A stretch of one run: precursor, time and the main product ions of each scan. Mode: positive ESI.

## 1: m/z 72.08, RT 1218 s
50.9085, 1%
55.0547, 26%
56.0497, 2%
57.0578, 13%
60.4056, 1%
72.0810, 100%

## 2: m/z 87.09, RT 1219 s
53.0390, 11%
58.0655, 6%
70.0655, 100%
87.0918, 15%

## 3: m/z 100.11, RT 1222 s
55.0547, 32%
56.0498, 5%
72.0804, 30%
100.1116, 100%

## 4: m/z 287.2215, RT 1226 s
53.0023, 4%
55.0543, 12%
69.0700, 89%
96.9307, 2%
111.1163, 100%
168.0763, 3%

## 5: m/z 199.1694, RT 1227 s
53.0023, 10%
55.0544, 17%
56.9651, 3%
69.0700, 100%
111.1164, 78%

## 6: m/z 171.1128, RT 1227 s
55.0547, 6%
57.0574, 5%
72.0446, 19%
83.0851, 3%
84.0810, 4%
89.0708, 9%
108.0805, 4%
111.0920, 5%
125.1077, 100%
171.1131, 89%

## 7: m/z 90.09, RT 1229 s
55.0547, 4%
70.0649, 10%
72.0806, 100%
73.0839, 5%
90.0913, 51%

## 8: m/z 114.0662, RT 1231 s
72.9898, 1%
86.0596, 1%
86.0711, 11%
104.0822, 1%
114.0668, 100%

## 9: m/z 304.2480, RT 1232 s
53.0027, 6%
55.0544, 11%
69.0700, 76%
83.0858, 3%
111.1164, 100%
199.1683, 12%

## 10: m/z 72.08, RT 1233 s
55.0547, 29%
55.8944, 1%
56.7662, 1%
56.9940, 1%
57.0578, 11%
61.3612, 1%
72.0810, 100%

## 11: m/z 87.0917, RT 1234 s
53.0389, 15%
58.0655, 8%
70.0650, 100%
87.0919, 19%

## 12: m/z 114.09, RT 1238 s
72.0444, 20%
86.0596, 10%
86.0710, 77%
104.0822, 11%
114.0909, 100%

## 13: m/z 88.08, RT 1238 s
53.0389, 3%
70.0650, 100%
71.0492, 5%
71.0685, 11%

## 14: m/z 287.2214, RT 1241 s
53.0026, 6%
55.0547, 15%
69.0700, 86%
85.8789, 3%
111.1164, 100%
181.2029, 3%
266.8856, 3%

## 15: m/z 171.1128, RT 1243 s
55.0546, 4%
57.0577, 12%
72.0446, 25%
84.0809, 12%
89.0707, 5%
108.0804, 12%
111.0919, 13%
125.1077, 100%
154.0867, 4%
171.1133, 88%

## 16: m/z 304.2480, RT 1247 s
53.0025, 7%
55.0544, 9%
69.0700, 76%
83.0850, 4%
111.1164, 100%
199.1682, 12%

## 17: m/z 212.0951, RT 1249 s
53.0023, 2%
58.0652, 14%
59.0495, 3%
70.0649, 1%
72.0806, 12%
88.0756, 3%
90.0913, 8%
123.0109, 13%
168.0681, 4%
212.0959, 100%

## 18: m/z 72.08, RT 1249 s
55.0547, 26%
56.0498, 2%
57.0578, 15%
64.3360, 1%
66.7260, 1%
68.1008, 1%
70.3349, 1%
72.0810, 100%

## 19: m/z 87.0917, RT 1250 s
53.0390, 13%
58.0655, 8%
70.0650, 100%
87.0918, 18%

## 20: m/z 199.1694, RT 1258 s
53.0026, 10%
55.0547, 16%
69.0699, 100%
83.0858, 5%
111.1173, 75%
181.0733, 5%

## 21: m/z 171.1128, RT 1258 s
57.0573, 11%
72.0444, 22%
83.0851, 2%
84.0809, 7%
89.0707, 9%
108.0804, 11%
111.0919, 13%
125.1075, 100%
154.0867, 3%
171.1132, 75%

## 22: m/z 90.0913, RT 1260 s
55.0546, 2%
70.0654, 11%
72.0811, 100%
73.0845, 3%
90.0913, 44%

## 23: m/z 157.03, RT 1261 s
56.9652, 100%
70.0654, 3%
74.0965, 30%
97.9910, 10%
111.1162, 20%
113.1068, 5%
114.0668, 38%
116.0022, 14%
128.9542, 4%
144.9830, 3%

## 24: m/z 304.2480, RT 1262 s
53.0024, 5%
55.0544, 10%
69.0700, 70%
83.0851, 2%
111.1164, 100%
199.1685, 14%

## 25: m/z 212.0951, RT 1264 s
53.0023, 1%
58.0652, 14%
59.0493, 3%
70.0649, 2%
72.0806, 11%
88.0754, 4%
90.0915, 8%
123.0108, 12%
168.0676, 4%
212.0958, 100%

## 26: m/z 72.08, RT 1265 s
52.5354, 1%
55.0547, 32%
57.0578, 17%
58.2329, 2%
62.6367, 1%
72.0810, 100%

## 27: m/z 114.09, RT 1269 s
72.0445, 9%
86.0596, 28%
86.0711, 92%
104.0812, 24%
114.0910, 100%

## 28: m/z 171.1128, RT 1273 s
55.0547, 8%
57.0578, 10%
72.0442, 19%
84.0810, 4%
89.0715, 9%
108.0815, 12%
111.0920, 5%
125.1073, 100%
154.0867, 3%
171.1129, 96%

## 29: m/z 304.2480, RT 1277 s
53.0024, 5%
55.0544, 11%
69.0701, 70%
83.0851, 3%
111.1165, 100%
199.1684, 13%

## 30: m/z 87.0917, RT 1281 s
53.0390, 13%
58.0655, 4%
70.0650, 100%
87.0919, 17%

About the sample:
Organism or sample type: Homo sapiens
Instrument: Q Exactive
Preparation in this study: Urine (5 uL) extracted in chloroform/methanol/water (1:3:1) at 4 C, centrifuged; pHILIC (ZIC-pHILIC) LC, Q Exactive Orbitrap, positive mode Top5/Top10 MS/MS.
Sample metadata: method: pHILIC, Q Exactive, positive mode MS/MS; material: urine; clinical group: resistant hypertension patients; extract: chloroform/methanol/water (1:3:1); smoking: Smoker
Title: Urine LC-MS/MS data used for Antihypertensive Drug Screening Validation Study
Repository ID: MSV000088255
